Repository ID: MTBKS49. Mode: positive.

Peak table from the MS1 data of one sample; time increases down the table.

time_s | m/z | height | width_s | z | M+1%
173 | 113.965 | 1.1e2 | 29 | - | -
173 | 297.086 | 4.3e1 | 8 | - | -
174 | 543.123 | 6.3e1 | 3 | - | -
174 | 201.969 | 5.2e1 | 3 | - | -
175 | 434.018 | 2.0e2 | 3 | - | -
175 | 285.988 | 1.8e2 | 3 | 1 | 21
175 | 157.977 | 1.8e2 | 4 | - | -
175 | 350.990 | 1.7e2 | 3 | - | -
175 | 430.022 | 1.4e2 | 3 | - | -
175 | 244.976 | 1.2e2 | 4 | - | -
175 | 213.038 | 1.2e2 | 3 | - | -
175 | 441.019 | 9.1e1 | 2 | - | -
175 | 564.905 | 6.7e1 | 4 | - | -
175 | 318.937 | 6.4e1 | 4 | - | -
175 | 562.914 | 6.0e1 | 4 | - | -
175 | 563.904 | 5.9e1 | 3 | - | -
175 | 566.905 | 5.5e1 | 3 | - | -
175 | 381.070 | 5.2e1 | 3 | - | -
175 | 284.996 | 1.2e2 | 4 | - | -
175 | 159.971 | 8.5e1 | 5 | - | -
175 | 352.983 | 7.9e1 | 3 | - | -
175 | 561.914 | 6.5e1 | 3 | - | -
175 | 264.985 | 4.9e1 | 2 | - | -
175 | 250.969 | 4.2e1 | 3 | - | -
176 | 130.065 | 9.6e1 | 3 | - | -
178 | 138.980 | 1.1e2 | 15 | - | -
178 | 147.937 | 6.1e1 | 12 | - | -
178 | 142.993 | 4.6e1 | 4 | - | -
178 | 141.960 | 1.2e2 | 8 | - | -
178 | 145.955 | 1.1e2 | 6 | 1 | 12
178 | 128.953 | 5.6e1 | 14 | - | -
178 | 101.508 | 5.3e1 | 15 | - | -
179 | 298.098 | 2.2e2 | 3 | - | -
179 | 101.967 | 8.7e1 | 13 | - | -
179 | 178.994 | 4.4e1 | 11 | - | -
179 | 471.202 | 4.1e1 | 4 | 1 | 34
180 | 449.110 | 1.5e2 | 3 | - | -
180 | 667.080 | 6.5e1 | 2 | - | -
180 | 186.985 | 6.2e1 | 4 | - | -
180 | 186.957 | 5.4e1 | 5 | - | -
